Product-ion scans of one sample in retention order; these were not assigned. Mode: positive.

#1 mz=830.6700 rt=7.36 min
x=184.073; height=168 / x=771.608; height=18 / x=772.617; height=999 / x=830.673; height=345

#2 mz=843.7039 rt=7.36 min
x=184.073; height=199 / x=785.576; height=22 / x=785.650; height=999 / x=843.697; height=171

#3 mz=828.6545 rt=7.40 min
x=184.073; height=227 / x=185.079; height=14 / x=385.274; height=139 / x=444.322; height=66 / x=502.325; height=14 / x=629.536; height=15 / x=666.636; height=18 / x=687.551; height=19 / x=687.577; height=35 / x=729.571; height=29 / x=768.505; height=15 / x=769.494; height=52 / x=770.605; height=999 / x=793.657; height=13 / x=793.671; height=16 / x=810.591; height=26 / x=811.666; height=42 / x=828.643; height=569

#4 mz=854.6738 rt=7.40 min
x=184.073; height=124 / x=796.622; height=999 / x=854.672; height=139

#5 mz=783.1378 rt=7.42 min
x=184.074; height=999 / x=185.076; height=90 / x=599.508; height=46 / x=600.518; height=65 / x=600.610; height=52 / x=602.587; height=121 / x=603.584; height=72 / x=723.529; height=122 / x=724.534; height=90 / x=759.564; height=59 / x=760.585; height=383 / x=760.643; height=83 / x=762.583; height=106 / x=762.620; height=55 / x=763.606; height=81 / x=764.643; height=151 / x=765.635; height=70 / x=780.010; height=45

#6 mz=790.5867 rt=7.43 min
x=125.000; height=34 / x=184.074; height=999 / x=185.077; height=389 / x=186.078; height=164 / x=788.079; height=75

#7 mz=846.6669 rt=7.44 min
x=184.074; height=118 / x=788.614; height=999 / x=846.663; height=172

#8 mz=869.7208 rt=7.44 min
x=184.073; height=188 / x=810.597; height=12 / x=811.581; height=31 / x=811.666; height=999 / x=869.719; height=144

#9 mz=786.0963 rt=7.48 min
x=86.098; height=13 / x=125.000; height=26 / x=184.074; height=999 / x=185.078; height=32 / x=767.644; height=21

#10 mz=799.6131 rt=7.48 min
x=184.074; height=999 / x=185.077; height=86 / x=186.078; height=32 / x=627.531; height=58 / x=658.571; height=76 / x=751.522; height=89 / x=781.646; height=26 / x=788.612; height=611 / x=789.621; height=68

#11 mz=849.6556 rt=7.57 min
x=184.074; height=136 / x=185.077; height=21 / x=790.544; height=6 / x=790.621; height=35 / x=791.625; height=198 / x=849.656; height=999

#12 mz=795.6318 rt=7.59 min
x=184.074; height=22 / x=612.567; height=114 / x=654.550; height=5 / x=736.558; height=249 / x=795.629; height=999

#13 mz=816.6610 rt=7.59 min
x=184.074; height=798 / x=185.077; height=192 / x=186.078; height=69 / x=758.568; height=999

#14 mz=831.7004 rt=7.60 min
x=184.074; height=366 / x=773.651; height=923 / x=831.693; height=999

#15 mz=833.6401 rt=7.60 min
x=184.074; height=42 / x=185.076; height=8 / x=650.526; height=7 / x=650.582; height=104 / x=774.505; height=6 / x=774.577; height=178 / x=774.652; height=16 / x=775.654; height=142 / x=833.650; height=999

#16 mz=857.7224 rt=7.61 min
x=184.074; height=140 / x=798.638; height=34 / x=799.652; height=999

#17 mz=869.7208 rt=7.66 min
x=184.073; height=152 / x=810.572; height=12 / x=810.612; height=29 / x=811.656; height=999 / x=869.715; height=78

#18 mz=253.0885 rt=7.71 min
x=59.064; height=446 / x=88.938; height=30 / x=114.953; height=20 / x=116.969; height=736 / x=134.979; height=79 / x=152.990; height=22 / x=195.037; height=999 / x=253.091; height=90

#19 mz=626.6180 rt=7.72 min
x=59.063; height=205 / x=239.000; height=15 / x=266.804; height=24 / x=285.173; height=84 / x=286.170; height=85 / x=303.179; height=17 / x=338.278; height=18 / x=433.010; height=10 / x=591.496; height=35 / x=626.622; height=999

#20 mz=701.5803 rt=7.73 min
x=59.063; height=336 / x=184.073; height=22 / x=616.512; height=12 / x=701.574; height=999

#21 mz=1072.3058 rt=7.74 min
x=149.045; height=7 / x=223.067; height=7 / x=266.997; height=21 / x=281.050; height=44 / x=341.022; height=16 / x=355.070; height=140 / x=371.104; height=110 / x=415.027; height=9 / x=429.085; height=102 / x=445.121; height=108 / x=503.098; height=20 / x=503.116; height=21 / x=519.150; height=33 / x=577.113; height=8 / x=898.615; height=13 / x=1037.241; height=34 / x=1037.276; height=112 / x=1072.292; height=999

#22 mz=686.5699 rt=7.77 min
x=135.118; height=28 / x=185.134; height=31 / x=187.144; height=59 / x=247.244; height=47 / x=313.256; height=105 / x=337.273; height=127 / x=339.287; height=437 / x=365.301; height=46 / x=387.288; height=188 / x=387.306; height=58 / x=389.302; height=78 / x=495.246; height=30 / x=495.263; height=30 / x=551.329; height=77 / x=651.527; height=380 / x=668.487; height=31 / x=669.546; height=627 / x=686.567; height=999

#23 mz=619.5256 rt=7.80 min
x=109.095; height=8 / x=123.117; height=8 / x=217.194; height=14 / x=247.238; height=11 / x=337.274; height=45 / x=339.285; height=22 / x=339.302; height=9 / x=363.286; height=19 / x=407.355; height=15 / x=419.392; height=15 / x=479.405; height=27 / x=495.407; height=11 / x=527.485; height=125 / x=545.486; height=60 / x=601.477; height=18 / x=601.519; height=418 / x=601.566; height=78 / x=619.523; height=999

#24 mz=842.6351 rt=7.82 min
x=184.073; height=212 / x=185.080; height=17 / x=783.562; height=41 / x=784.580; height=999

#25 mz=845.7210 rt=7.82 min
x=184.074; height=198 / x=769.658; height=13 / x=787.665; height=999 / x=845.718; height=128

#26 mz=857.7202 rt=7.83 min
x=184.074; height=152 / x=195.034; height=10 / x=797.638; height=12 / x=798.640; height=18 / x=799.661; height=999 / x=857.713; height=142

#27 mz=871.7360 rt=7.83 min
x=184.074; height=188 / x=795.674; height=14 / x=813.681; height=999 / x=871.734; height=125

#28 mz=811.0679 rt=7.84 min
x=184.074; height=268 / x=264.268; height=19 / x=587.593; height=37 / x=626.584; height=170 / x=627.584; height=590 / x=628.559; height=19 / x=628.580; height=25 / x=750.567; height=172 / x=751.578; height=999 / x=752.564; height=47 / x=752.593; height=29 / x=786.583; height=37 / x=786.623; height=32 / x=787.659; height=61 / x=808.604; height=25

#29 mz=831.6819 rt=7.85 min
x=184.073; height=239 / x=185.073; height=10 / x=385.284; height=14 / x=386.271; height=35 / x=690.573; height=11 / x=728.545; height=16 / x=771.615; height=15 / x=772.565; height=23 / x=772.618; height=54 / x=773.539; height=12 / x=773.632; height=999 / x=787.664; height=26 / x=819.681; height=12 / x=831.682; height=510

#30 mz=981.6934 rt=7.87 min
x=184.073; height=147 / x=787.598; height=21 / x=787.667; height=999 / x=981.696; height=222

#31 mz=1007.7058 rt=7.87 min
x=184.073; height=122 / x=813.682; height=999 / x=1007.707; height=212

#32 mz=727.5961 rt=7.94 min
x=59.063; height=402 / x=59.091; height=29 / x=195.039; height=36 / x=295.195; height=416 / x=369.234; height=73 / x=506.357; height=86 / x=544.509; height=89 / x=572.761; height=31 / x=607.463; height=722 / x=667.456; height=357 / x=667.479; height=999 / x=667.503; height=538 / x=668.482; height=33 / x=697.544; height=157 / x=697.569; height=236 / x=698.070; height=135 / x=725.220; height=103 / x=727.594; height=997

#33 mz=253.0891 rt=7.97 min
x=59.063; height=406 / x=88.938; height=23 / x=114.954; height=21 / x=116.968; height=638 / x=134.979; height=61 / x=152.989; height=26 / x=195.036; height=999 / x=253.089; height=121

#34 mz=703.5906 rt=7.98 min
x=59.062; height=280 / x=124.996; height=24 / x=184.073; height=999 / x=341.301; height=47 / x=402.279; height=58 / x=429.361; height=67 / x=429.377; height=90 / x=605.546; height=36 / x=668.505; height=37 / x=668.532; height=421 / x=686.502; height=38 / x=701.351; height=76

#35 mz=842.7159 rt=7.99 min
x=59.062; height=17 / x=184.074; height=292 / x=185.073; height=14 / x=604.600; height=60 / x=652.594; height=17 / x=680.662; height=14 / x=766.653; height=130 / x=776.586; height=25 / x=782.048; height=13 / x=783.564; height=20 / x=783.587; height=29 / x=784.574; height=936 / x=784.661; height=49 / x=784.681; height=18 / x=824.688; height=34 / x=835.663; height=51 / x=836.648; height=15 / x=842.705; height=999

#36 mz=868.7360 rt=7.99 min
x=59.065; height=20 / x=184.074; height=150 / x=264.270; height=15 / x=630.610; height=15 / x=630.636; height=10 / x=750.605; height=11 / x=792.666; height=87 / x=808.508; height=26 / x=810.598; height=999 / x=838.634; height=12 / x=850.656; height=48 / x=868.728; height=535

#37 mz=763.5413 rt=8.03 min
x=116.969; height=45 / x=134.978; height=12 / x=152.990; height=14 / x=184.073; height=176 / x=185.077; height=52 / x=195.036; height=999 / x=617.493; height=18

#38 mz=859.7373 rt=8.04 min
x=184.073; height=167 / x=801.676; height=999 / x=859.740; height=110

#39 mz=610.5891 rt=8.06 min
x=59.064; height=414 / x=221.083; height=64 / x=263.238; height=139 / x=311.257; height=198 / x=313.277; height=323 / x=337.273; height=432 / x=339.275; height=59 / x=339.296; height=177 / x=355.071; height=171 / x=552.555; height=25 / x=575.481; height=225 / x=575.507; height=999

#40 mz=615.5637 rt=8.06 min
x=266.257; height=14 / x=313.275; height=53 / x=314.277; height=146 / x=315.279; height=182 / x=316.284; height=95 / x=339.291; height=51 / x=340.293; height=152 / x=341.296; height=174 / x=342.296; height=92 / x=578.520; height=62 / x=579.526; height=48 / x=580.527; height=999 / x=598.536; height=68 / x=615.565; height=328

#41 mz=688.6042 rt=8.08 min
x=135.118; height=19 / x=203.180; height=20 / x=205.193; height=18 / x=217.194; height=15 / x=239.234; height=21 / x=297.251; height=16 / x=297.262; height=30 / x=313.273; height=97 / x=315.264; height=79 / x=337.272; height=26 / x=339.288; height=305 / x=341.307; height=132 / x=387.313; height=71 / x=389.306; height=158 / x=415.343; height=134 / x=579.537; height=123 / x=653.566; height=999 / x=671.562; height=432

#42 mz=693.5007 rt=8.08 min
x=295.191; height=52 / x=313.206; height=27 / x=321.210; height=269 / x=339.226; height=41 / x=377.232; height=33 / x=427.014; height=11 / x=573.453; height=17 / x=576.585; height=46 / x=594.566; height=19 / x=633.472; height=413 / x=693.506; height=999

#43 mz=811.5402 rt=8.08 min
x=184.073; height=339 / x=185.075; height=23 / x=217.017; height=360 / x=262.253; height=114 / x=263.259; height=62 / x=264.267; height=35 / x=601.607; height=26 / x=613.606; height=66 / x=615.629; height=33 / x=617.511; height=999 / x=628.595; height=126 / x=630.625; height=51 / x=631.621; height=363 / x=649.631; height=38 / x=752.591; height=246 / x=792.665; height=31 / x=793.673; height=894 / x=811.532; height=407

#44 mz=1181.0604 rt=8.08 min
x=313.273; height=243 / x=339.290; height=232 / x=369.349; height=19 / x=549.745; height=14 / x=551.504; height=766 / x=569.507; height=38 / x=577.519; height=848 / x=586.541; height=239 / x=595.527; height=95 / x=595.554; height=22 / x=610.576; height=11 / x=612.555; height=999 / x=802.674; height=13 / x=1181.071; height=187

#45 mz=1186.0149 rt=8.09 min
x=591.495; height=379 / x=616.578; height=12 / x=617.510; height=999 / x=1186.017; height=339

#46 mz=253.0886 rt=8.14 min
x=59.063; height=463 / x=88.938; height=26 / x=114.953; height=26 / x=116.969; height=722 / x=134.979; height=55 / x=152.990; height=23 / x=195.037; height=999 / x=253.091; height=113

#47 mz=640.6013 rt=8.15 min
x=266.258; height=11 / x=338.277; height=14 / x=339.289; height=198 / x=340.294; height=397 / x=341.297; height=275 / x=342.308; height=14 / x=343.313; height=11 / x=603.535; height=20 / x=604.538; height=29 / x=605.542; height=999 / x=623.551; height=80

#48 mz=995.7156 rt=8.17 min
x=184.073; height=134 / x=801.684; height=999 / x=995.710; height=205

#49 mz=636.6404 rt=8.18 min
x=59.064; height=165 / x=263.237; height=6 / x=264.266; height=10 / x=280.277; height=7 / x=337.273; height=68 / x=339.289; height=53 / x=578.596; height=21 / x=601.520; height=143 / x=618.587; height=9 / x=618.624; height=50 / x=619.521; height=10 / x=619.547; height=17 / x=636.638; height=999

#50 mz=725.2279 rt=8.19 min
x=59.063; height=342 / x=116.971; height=81 / x=146.867; height=24 / x=324.904; height=36 / x=427.013; height=406 / x=603.029; height=209 / x=603.048; height=332 / x=621.016; height=184 / x=621.042; height=552 / x=621.080; height=75 / x=643.520; height=432 / x=643.565; height=76 / x=665.017; height=103 / x=725.221; height=999

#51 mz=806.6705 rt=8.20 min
x=59.063; height=28 / x=184.073; height=259 / x=387.286; height=38 / x=420.322; height=22 / x=601.530; height=22 / x=623.486; height=19 / x=623.506; height=60 / x=643.516; height=19 / x=644.526; height=82 / x=746.508; height=20 / x=747.483; height=33 / x=748.587; height=23 / x=748.617; height=32 / x=748.643; height=22 / x=789.673; height=49 / x=801.684; height=63 / x=803.977; height=28 / x=806.665; height=999

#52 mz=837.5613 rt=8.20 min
x=184.074; height=47 / x=217.018; height=200 / x=643.525; height=999 / x=653.605; height=25 / x=654.608; height=160 / x=777.586; height=14 / x=777.603; height=16 / x=778.601; height=455 / x=779.622; height=14 / x=823.659; height=26 / x=824.667; height=14 / x=825.658; height=15 / x=837.555; height=340

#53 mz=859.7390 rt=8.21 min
x=184.073; height=169 / x=801.679; height=999 / x=859.735; height=202

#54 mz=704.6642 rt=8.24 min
x=59.063; height=104 / x=124.999; height=6 / x=184.072; height=52 / x=262.249; height=8 / x=264.280; height=7 / x=370.357; height=6 / x=476.324; height=5 / x=610.598; height=6 / x=628.599; height=64 / x=644.532; height=8 / x=687.568; height=9 / x=702.407; height=21 / x=702.655; height=7 / x=704.666; height=999

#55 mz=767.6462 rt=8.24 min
x=59.064; height=129 / x=184.074; height=108 / x=195.035; height=52 / x=237.074; height=34 / x=237.090; height=74 / x=264.262; height=24 / x=273.229; height=49 / x=493.380; height=66 / x=578.519; height=89 / x=582.550; height=18 / x=605.504; height=232 / x=605.523; height=100 / x=626.495; height=56 / x=628.572; height=37 / x=707.469; height=39 / x=750.613; height=102 / x=750.646; height=61 / x=767.657; height=999

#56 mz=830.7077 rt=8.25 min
x=184.074; height=86 / x=264.269; height=50 / x=265.271; height=29 / x=266.276; height=14 / x=282.280; height=19 / x=620.626; height=22 / x=630.622; height=17 / x=631.625; height=38 / x=632.625; height=148 / x=634.637; height=20 / x=648.630; height=23 / x=649.634; height=47 / x=650.638; height=348 / x=668.655; height=456 / x=787.568; height=29 / x=812.690; height=537 / x=823.674; height=40 / x=830.701; height=999

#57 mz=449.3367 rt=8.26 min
x=59.063; height=999 / x=195.037; height=331 / x=196.038; height=390 / x=197.030; height=27 / x=197.047; height=106 / x=254.987; height=91 / x=255.095; height=121 / x=272.973; height=204 / x=420.337; height=117 / x=428.823; height=118

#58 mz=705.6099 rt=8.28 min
x=59.063; height=229 / x=184.070; height=82 / x=185.077; height=18 / x=186.077; height=10 / x=629.607; height=66 / x=647.589; height=13 / x=688.558; height=28 / x=703.314; height=9 / x=705.613; height=999

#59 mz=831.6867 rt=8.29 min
x=184.072; height=101 / x=264.271; height=14 / x=633.625; height=24 / x=650.625; height=23 / x=651.640; height=79 / x=654.606; height=16 / x=668.648; height=19 / x=669.655; height=87 / x=765.604; height=14 / x=773.588; height=16 / x=778.611; height=20 / x=779.592; height=16 / x=813.686; height=151 / x=823.664; height=33 / x=824.667; height=45 / x=825.660; height=20 / x=825.690; height=33 / x=831.686; height=999

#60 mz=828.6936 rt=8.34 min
x=184.073; height=152 / x=185.077; height=16 / x=252.273; height=8 / x=264.267; height=45 / x=384.383; height=6 / x=618.619; height=27 / x=630.615; height=122 / x=632.633; height=20 / x=648.627; height=143 / x=666.638; height=13 / x=770.598; height=10 / x=780.621; height=7 / x=810.683; height=343 / x=815.698; height=21 / x=816.705; height=24 / x=817.699; height=16 / x=818.709; height=14 / x=828.691; height=999

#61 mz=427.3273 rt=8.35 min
x=118.920; height=23 / x=162.946; height=138 / x=180.958; height=22 / x=184.075; height=17 / x=222.023; height=34 / x=240.030; height=28 / x=264.271; height=116 / x=295.205; height=18 / x=308.207; height=11 / x=322.210; height=14 / x=324.335; height=17 / x=344.985; height=16 / x=376.390; height=26 / x=406.356; height=18 / x=409.310; height=13 / x=418.323; height=253 / x=418.833; height=30 / x=427.328; height=999

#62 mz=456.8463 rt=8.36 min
x=86.096; height=26 / x=162.948; height=132 / x=180.957; height=31 / x=222.020; height=41 / x=238.998; height=36 / x=240.033; height=21 / x=264.273; height=136 / x=295.204; height=32 / x=314.985; height=137 / x=396.993; height=274 / x=406.338; height=46 / x=418.324; height=267 / x=422.261; height=28 / x=426.825; height=119 / x=427.329; height=999 / x=427.836; height=178 / x=435.809; height=38 / x=436.328; height=87

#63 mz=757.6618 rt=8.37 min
x=59.063; height=108 / x=184.073; height=116 / x=282.282; height=99 / x=331.297; height=8 / x=361.279; height=16 / x=757.657; height=999

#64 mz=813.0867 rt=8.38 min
x=184.075; height=61 / x=252.270; height=22 / x=264.269; height=298 / x=265.272; height=14 / x=282.280; height=33 / x=368.391; height=13 / x=602.628; height=21 / x=614.623; height=149 / x=616.638; height=35 / x=632.633; height=488 / x=633.635; height=41 / x=650.643; height=50 / x=794.685; height=999 / x=795.687; height=86 / x=809.637; height=10

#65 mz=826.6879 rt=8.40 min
x=184.073; height=324 / x=654.615; height=126 / x=655.597; height=10 / x=767.601; height=18 / x=768.587; height=22 / x=778.602; height=299 / x=779.611; height=19 / x=814.697; height=11 / x=815.699; height=999 / x=816.700; height=65

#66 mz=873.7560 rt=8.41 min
x=184.073; height=154 / x=797.696; height=10 / x=815.698; height=999 / x=873.752; height=139

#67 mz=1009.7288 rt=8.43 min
x=184.073; height=127 / x=413.268; height=12 / x=815.695; height=999 / x=1009.722; height=229

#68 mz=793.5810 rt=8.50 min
x=116.967; height=65 / x=134.978; height=11 / x=195.036; height=999 / x=196.039; height=286 / x=197.042; height=64 / x=493.385; height=35 / x=494.391; height=72 / x=603.537; height=13 / x=604.539; height=31 / x=733.473; height=37 / x=793.578; height=373

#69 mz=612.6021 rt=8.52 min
x=95.085; height=14 / x=135.117; height=25 / x=149.130; height=13 / x=264.270; height=409 / x=313.272; height=517 / x=339.285; height=465 / x=341.313; height=62 / x=457.022; height=56 / x=577.518; height=999 / x=579.544; height=25 / x=594.598; height=43 / x=594.613; height=64 / x=595.504; height=51 / x=595.523; height=60 / x=595.571; height=39 / x=610.634; height=26 / x=612.605; height=603

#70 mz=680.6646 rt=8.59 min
x=59.063; height=142 / x=263.238; height=15 / x=264.269; height=9 / x=381.299; height=20 / x=383.317; height=129 / x=407.317; height=183 / x=409.333; height=28 / x=435.343; height=6 / x=439.206; height=6 / x=495.264; height=19 / x=551.328; height=22 / x=575.503; height=201 / x=604.605; height=42 / x=607.391; height=36 / x=620.527; height=6 / x=622.615; height=10 / x=663.452; height=99 / x=680.665; height=999

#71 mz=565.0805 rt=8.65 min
x=116.969; height=24 / x=195.036; height=258 / x=268.952; height=32 / x=310.997; height=51 / x=329.009; height=131 / x=353.042; height=22 / x=371.056; height=999 / x=565.086; height=56

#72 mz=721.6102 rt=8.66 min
x=59.063; height=643 / x=184.073; height=67 / x=321.211; height=566 / x=323.228; height=202 / x=339.227; height=44 / x=341.238; height=91 / x=377.236; height=146 / x=451.226; height=151 / x=580.529; height=200 / x=604.608; height=136 / x=606.627; height=47 / x=622.610; height=83 / x=645.638; height=153 / x=661.497; height=999 / x=661.560; height=37 / x=663.346; height=49 / x=704.593; height=50 / x=719.254; height=140

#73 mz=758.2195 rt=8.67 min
x=147.067; height=12 / x=149.046; height=6 / x=184.073; height=89 / x=207.033; height=11 / x=221.085; height=31 / x=267.002; height=9 / x=281.052; height=126 / x=295.100; height=10 / x=299.058; height=15 / x=326.965; height=12 / x=341.019; height=65 / x=355.071; height=47 / x=359.034; height=10 / x=415.034; height=50 / x=429.088; height=80 / x=503.106; height=109 / x=741.202; height=6 / x=758.219; height=999

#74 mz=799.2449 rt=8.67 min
x=59.063; height=49 / x=184.072; height=16 / x=217.018; height=593 / x=393.037; height=27 / x=411.046; height=999 / x=587.059; height=77 / x=605.074; height=316 / x=781.081; height=25 / x=799.247; height=457

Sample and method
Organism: Homo sapiens
Study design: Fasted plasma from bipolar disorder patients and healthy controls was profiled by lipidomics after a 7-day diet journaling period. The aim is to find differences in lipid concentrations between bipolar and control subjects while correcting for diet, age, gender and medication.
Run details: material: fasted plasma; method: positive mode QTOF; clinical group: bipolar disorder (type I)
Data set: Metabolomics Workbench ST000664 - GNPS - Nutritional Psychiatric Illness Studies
